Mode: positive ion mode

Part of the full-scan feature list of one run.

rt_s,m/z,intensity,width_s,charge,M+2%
729,518.306,5.1e1,13,-,-
729,111.517,3.3e1,6,-,-
729,534.371,2.0e1,4,-,-
730,336.278,4.8e1,5,-,-
730,165.983,1.6e1,8,-,-
730,291.243,3.8e1,6,-,-
730,141.952,3.3e1,6,-,-
730,449.278,3.3e1,4,-,-
730,101.064,1.4e1,4,-,-
731,424.347,3.6e1,6,-,-
731,186.953,2.9e1,8,-,-
731,490.335,2.6e1,9,-,-
731,112.513,2.4e1,17,-,-
732,460.320,2.0e1,7,-,-
732,436.265,1.5e1,3,-,-
732,276.626,1.4e1,4,-,-
732,184.980,3.1e1,5,-,-
733,158.958,5.2e1,16,-,-
733,113.014,2.3e1,9,-,-
733,328.246,1.8e1,7,-,-
733,158.955,5.4e1,6,-,-
733,128.945,2.1e1,4,-,-
734,186.947,2.4e1,5,-,-
734,455.290,4.1e1,4,-,-
734,143.957,3.9e1,9,-,-
734,182.964,2.9e1,11,-,-
735,327.243,6.7e1,21,-,-
735,416.294,2.0e1,6,-,-
735,128.949,2.3e1,6,-,-
736,141.980,3.1e1,5,-,-
737,277.171,3.0e1,6,-,-
737,393.319,2.0e1,5,-,-
737,186.980,1.9e1,5,-,-
738,518.314,3.0e1,4,-,-
739,140.987,2.3e1,3,-,-
740,143.953,4.1e1,7,-,-
740,498.365,3.4e1,4,-,-
741,145.949,2.4e1,7,-,-
741,283.222,2.2e1,5,-,-
741,144.980,1.4e1,5,-,-
741,111.978,1.4e1,6,-,-
742,186.958,4.1e1,6,-,-
742,165.985,1.5e1,4,-,-
743,128.945,2.2e1,4,-,-
743,112.516,2.2e1,6,-,-
743,480.304,3.4e1,4,-,-
744,366.364,3.3e1,8,-,-
744,455.203,1.5e1,6,-,-
744,158.001,1.4e1,7,-,-
744,223.979,2.3e1,9,-,-
744,556.422,1.7e1,5,-,-
745,112.512,1.9e1,5,-,-
745,335.248,3.5e1,10,-,-
746,283.224,1.5e1,5,-,-
748,115.962,3.1e1,16,-,-
748,128.949,2.8e1,10,-,-
748,112.516,2.0e1,3,-,-
748,145.952,1.8e1,6,-,-
748,605.400,1.7e1,5,-,-
748,480.297,3.8e1,4,-,-
748,184.983,3.7e1,8,-,-
748,140.990,3.1e1,24,-,-
749,158.959,4.9e1,9,-,-
749,556.428,1.6e1,4,-,-
750,113.009,2.4e1,6,-,-
751,143.957,6.0e1,7,-,-
751,186.965,3.8e1,7,-,-
752,101.070,1.5e1,9,-,-
752,301.134,3.2e1,11,-,-
752,366.363,2.5e1,5,-,-
752,149.021,2.1e1,8,-,-
753,512.406,3.6e1,4,-,-
753,140.952,1.8e1,3,-,-
753,165.980,1.4e1,5,-,-
753,512.395,3.2e1,11,-,-
756,517.362,6.4e1,7,-,-
756,451.351,2.1e1,6,-,-
757,556.432,2.4e1,9,-,-
757,241.880,2.2e1,5,-,-
757,518.347,1.8e1,3,-,-
759,385.285,2.7e1,3,-,-
759,518.356,1.5e1,3,-,-
759,130.963,1.4e1,4,-,-
760,241.878,2.7e1,4,-,-
760,100.008,1.4e1,8,-,-
760,128.948,2.4e1,22,-,-
760,165.978,2.2e1,7,-,-
760,243.876,2.1e1,2,-,-
762,110.015,3.1e1,67,-,-
762,430.306,3.2e1,6,-,-
762,407.330,2.2e1,7,-,-
762,145.951,2.2e1,6,-,-
762,112.513,2.0e1,9,-,-
762,561.378,1.9e1,6,-,-
762,149.021,1.4e1,6,-,-
763,182.963,3.2e1,6,-,-
764,141.960,6.6e1,13,-,-
764,517.359,5.6e1,11,-,-
765,158.961,4.2e1,6,-,-
765,165.982,2.2e1,6,-,-
765,154.971,2.1e1,7,-,-
765,512.407,2.6e1,6,-,-
767,424.347,3.1e1,6,-,-
767,531.256,7.0e1,16,-,-
768,158.957,3.8e1,11,-,-
768,468.385,4.4e1,4,-,-
769,338.272,4.0e1,6,-,-
769,386.291,2.0e1,8,-,-
770,509.274,4.9e1,8,-,-
770,145.951,2.3e1,4,-,-
770,366.364,1.7e1,6,-,-
770,101.068,2.0e1,12,-,-
771,223.985,2.2e1,6,-,-
771,512.399,1.9e1,7,-,-
772,338.267,3.5e1,4,-,-
772,509.281,4.2e1,5,-,-
773,363.308,2.9e1,7,-,-
773,117.954,2.0e1,7,-,-
773,157.077,1.8e1,10,-,-
773,154.959,1.9e1,2,-,-
774,141.954,3.6e1,3,-,-
774,140.995,2.6e1,5,-,-
774,335.245,1.6e1,5,-,-
775,165.986,1.9e1,4,-,-
775,241.879,2.7e1,9,-,-
775,491.256,2.5e1,6,-,-
775,812.437,1.7e1,4,-,-
775,565.195,1.5e1,2,-,-
776,111.516,4.4e1,72,-,-
776,145.950,2.0e1,9,-,-
777,154.965,2.5e1,5,-,-
778,509.274,3.5e1,3,-,-
778,386.287,2.5e1,4,-,-
778,711.432,1.7e1,3,-,-
778,112.515,2.4e1,12,-,-
778,363.303,2.2e1,11,-,-
779,570.437,1.5e1,4,-,-
779,474.332,1.5e1,5,-,-
780,143.956,4.9e1,26,-,-
780,140.990,2.9e1,4,-,-
781,430.316,1.8e1,7,-,-
781,341.260,5.6e1,11,-,-
781,157.078,1.9e1,5,-,-
781,896.481,1.8e1,12,-,-
781,100.008,1.6e1,10,-,-
782,341.257,5.9e1,11,-,-
782,509.265,3.6e1,4,-,-
782,342.267,1.6e1,7,-,-
782,565.188,1.4e1,5,-,-
782,509.279,4.5e1,5,-,-
782,143.953,3.9e1,9,-,-
783,531.254,5.6e1,4,-,-
783,895.484,2.7e1,14,-,-
783,186.979,2.1e1,5,-,-
783,531.391,3.9e1,6,-,-
783,711.443,2.7e1,4,-,-
784,338.273,5.1e1,4,-,-
784,158.957,2.9e1,8,-,-
784,154.961,1.4e1,5,-,-
784,532.387,1.8e1,6,-,-
785,338.268,5.0e1,7,-,-
785,113.963,1.9e1,4,-,-
785,140.994,3.2e1,5,-,-
785,465.201,1.8e1,8,-,-
785,341.357,1.5e1,5,-,-
786,491.152,2.9e1,4,-,-
787,101.065,1.9e1,11,-,-
787,711.449,1.8e1,4,-,-
789,340.347,4.2e1,7,-,-
789,112.513,2.9e1,14,-,-
789,165.985,1.9e1,9,-,-
790,491.165,3.4e1,6,-,-
790,223.985,2.3e1,5,-,-
791,143.956,5.7e1,15,-,-
791,157.076,1.6e1,4,-,-
792,338.263,5.4e1,4,-,-
792,113.962,2.3e1,21,-,-
793,417.232,7.5e1,21,1,-
793,531.380,4.7e1,9,-,-
793,241.874,2.7e1,5,-,-
793,263.230,2.7e1,8,-,-
793,100.007,2.0e1,11,-,-
794,184.980,5.4e1,43,-,-
794,341.261,3.6e1,4,-,-
794,182.957,3.3e1,6,-,-
794,186.968,2.3e1,6,-,-
794,145.952,2.1e1,6,-,-
794,101.070,2.0e1,16,-,-
795,338.269,5.1e1,15,-,-
795,112.515,2.4e1,4,-,-
795,165.984,1.7e1,5,-,-
795,491.155,4.2e1,11,-,-
795,140.993,2.8e1,3,-,-
795,158.956,2.7e1,7,-,-
795,145.947,1.8e1,5,-,-
795,137.960,1.5e1,8,-,-
796,429.314,2.6e1,3,-,-
796,128.948,1.6e1,6,-,-
797,113.011,2.8e1,12,-,-
797,531.367,4.4e1,4,-,-
798,493.156,1.7e1,3,-,-
799,223.984,2.2e1,5,-,-
799,142.988,1.6e1,7,-,-
800,487.351,5.3e1,6,-,-
800,917.496,3.1e1,5,-,-
800,182.960,3.0e1,5,-,-
801,340.344,5.4e1,4,-,-
801,223.988,1.9e1,3,-,-
801,341.256,1.9e1,5,-,-
801,536.165,1.8e1,7,-,-
801,918.482,1.6e1,6,-,-
802,537.176,3.4e1,3,-,-
802,448.236,4.2e1,5,-,-
802,271.084,2.3e1,4,-,-
803,526.402,1.7e1,4,-,-
804,541.169,4.4e1,10,-,-
804,290.604,3.0e1,8,-,-
804,165.981,2.1e1,3,-,-
804,241.876,2.0e1,4,-,-
805,140.987,3.2e1,3,-,-
805,987.486,2.1e1,5,-,-
805,340.349,3.6e1,11,-,-
805,491.262,3.1e1,3,-,-
805,965.520,2.9e1,3,1,-
805,300.965,1.6e1,7,-,-
806,270.087,5.5e1,10,-,-
807,466.248,5.3e1,6,-,-
807,443.323,4.4e1,5,-,-
807,639.110,1.8e1,5,-,-
807,457.214,4.7e1,4,-,-
808,302.975,4.9e1,6,-,-
808,448.242,4.0e1,7,-,-
808,537.170,3.7e1,9,-,-
808,531.366,2.8e1,5,-,-
808,338.274,2.6e1,4,-,-
808,304.964,1.9e1,7,-,-
808,1021.413,1.9e1,6,-,-
809,270.092,4.7e1,6,-,-
809,243.880,2.8e1,22,-,-
809,527.224,2.3e1,12,-,-
809,270.588,1.5e1,4,-,-
809,158.958,2.4e1,7,-,-
810,117.959,1.4e1,6,-,-
810,270.089,4.4e1,5,-,-
810,182.958,3.0e1,4,-,-
810,145.952,2.3e1,6,-,-
811,140.993,3.1e1,5,-,-
811,270.596,1.5e1,4,-,-
811,243.875,2.8e1,8,-,-
811,336.315,2.5e1,3,-,-
812,457.225,3.9e1,5,-,-
812,142.987,1.8e1,5,-,-
813,417.224,5.4e1,4,-,-
815,443.325,4.4e1,13,-,-
815,531.250,1.7e1,8,-,-
815,448.241,2.9e1,5,-,-
816,100.009,2.2e1,8,-,-
816,158.962,2.2e1,3,-,-
816,142.992,1.6e1,4,-,-
816,271.090,2.6e1,3,-,-
816,223.986,2.2e1,9,-,-
816,340.346,2.2e1,5,-,-
817,541.176,4.8e1,10,-,-
817,466.250,3.9e1,4,-,-
817,337.268,6.2e1,11,-,-
817,112.514,3.1e1,22,-,-
817,457.217,2.9e1,3,-,-
817,537.176,2.9e1,4,-,-
817,223.981,2.4e1,6,-,-
817,340.355,2.2e1,5,-,-
817,639.102,1.5e1,3,-,-
818,270.086,4.4e1,5,-,-
818,304.969,2.4e1,6,-,-
819,536.159,2.2e1,8,-,-
819,483.261,6.1e1,13,-,-
819,304.963,2.2e1,5,-,-
819,987.498,2.0e1,10,-,-
820,100.005,2.0e1,6,-,-
820,417.226,5.6e1,7,-,-
820,511.216,1.7e1,5,-,-
820,284.902,1.6e1,4,-,-
820,538.172,1.4e1,6,-,-
821,466.256,3.8e1,7,-,-
821,145.953,2.5e1,11,-,-
822,141.980,3.0e1,4,-,-
822,101.067,2.5e1,11,-,-
822,527.221,2.5e1,8,-,-
822,277.212,1.8e1,5,-,-
822,270.089,4.6e1,8,-,-
823,304.970,1.4e1,3,-,-
824,312.257,6.8e1,3,-,-
824,182.960,4.6e1,11,-,-
824,336.320,6.9e1,12,-,-
824,165.984,1.7e1,5,-,-
825,243.877,3.4e1,5,-,-
825,145.948,2.4e1,4,-,-
825,524.360,4.2e1,4,-,-
827,280.254,2.1e1,7,1,-
827,438.386,1.5e1,4,-,-
827,112.515,2.8e1,4,-,-
828,443.327,2.5e1,5,-,-
829,417.232,4.9e1,7,-,-
829,138.969,1.7e1,8,-,-
829,111.516,5.4e1,34,-,-
829,385.283,3.8e1,11,-,-
829,429.305,3.5e1,6,-,-
829,377.318,1.7e1,3,-,-
829,165.983,1.7e1,3,-,-
830,143.957,6.1e1,41,-,-
830,112.511,3.2e1,9,-,-
831,158.961,2.0e1,4,-,-
831,115.961,2.7e1,11,-,-
831,101.505,1.6e1,10,-,-
832,143.953,5.1e1,5,-,-
832,186.977,3.2e1,7,-,-
833,113.012,3.5e1,40,-,-
833,473.326,2.0e1,3,-,-
833,443.326,2.0e1,3,-,-
833,245.872,1.8e1,6,-,-
834,117.955,1.5e1,3,-,-
835,165.983,2.2e1,5,-,-
835,115.965,2.2e1,3,-,-
835,355.273,1.8e1,4,-,-
836,113.960,2.2e1,15,-,-
837,113.964,2.1e1,5,-,-
837,619.417,1.5e1,4,-,-
838,341.259,1.7e1,6,-,-
839,182.960,4.3e1,10,-,-
839,245.877,2.4e1,7,-,-
839,284.907,1.7e1,6,-,-
839,145.951,2.9e1,20,-,-
839,144.974,2.0e1,9,-,-
840,184.980,6.8e1,8,-,-
840,101.067,1.9e1,4,-,-
840,100.008,2.2e1,20,-,-
841,101.006,1.7e1,7,-,-
841,158.957,2.4e1,5,-,-
841,531.372,2.1e1,4,-,-
842,165.983,1.7e1,3,-,-
842,223.981,2.5e1,3,-,-
843,485.098,2.4e1,6,-,-
843,141.951,2.0e1,4,-,-
843,142.987,2.0e1,6,-,-
843,157.080,1.9e1,6,-,-
843,154.959,1.6e1,4,-,-
843,143.955,6.2e1,11,-,-
843,115.960,2.3e1,8,-,-
844,552.539,1.7e1,4,-,-
844,138.972,1.4e1,7,-,-
846,243.879,4.3e1,21,-,-
846,311.250,2.5e1,2,-,-
846,487.346,2.0e1,4,-,-
846,492.435,1.8e1,4,-,-
846,112.515,3.0e1,14,-,-
846,554.555,1.7e1,5,-,-
846,510.482,1.6e1,5,-,-
846,606.563,1.5e1,3,-,-
847,374.300,5.9e1,4,-,-
847,113.011,3.1e1,10,-,-
847,374.293,6.7e1,7,1,-
847,333.141,2.7e1,4,-,-
848,312.248,1.6e1,4,-,-
849,449.344,1.9e1,3,-,-
849,795.511,1.5e1,3,-,-
849,527.227,1.8e1,3,-,-
849,450.395,1.6e1,6,-,-
849,554.538,1.4e1,3,-,-
850,165.981,2.4e1,5,-,-
850,564.533,1.8e1,19,-,-
851,101.068,2.5e1,11,-,-
851,417.231,2.3e1,4,-,-
851,110.015,1.8e1,8,-,-
851,140.994,3.1e1,6,-,-
852,448.240,5.2e1,7,-,-
852,241.880,1.6e1,5,-,-
852,113.958,1.5e1,8,-,-
852,532.384,2.1e1,4,-,-
853,165.988,1.8e1,3,-,-
853,620.607,1.7e1,4,-,-
853,639.119,1.6e1,8,-,-
854,157.078,2.4e1,12,-,-
854,606.571,1.8e1,9,-,-
854,143.067,1.4e1,5,-,-
854,733.431,8.0e1,7,-,-
854,540.192,2.4e1,5,-,-
854,596.599,1.7e1,5,-,-
854,468.448,1.6e1,5,-,-
855,270.087,5.3e1,8,-,-
855,355.277,2.2e1,7,-,-
855,590.550,1.6e1,2,-,-
855,607.146,1.4e1,5,-,-
855,506.248,5.7e1,9,-,-
855,711.453,3.6e1,5,-,-
855,549.400,3.0e1,5,-,-
855,115.963,2.6e1,13,-,-
855,438.393,2.0e1,3,-,-
855,290.600,1.9e1,6,2,-
856,140.991,4.6e1,43,-,-
856,734.439,4.3e1,7,-,-
856,549.390,2.7e1,5,-,-
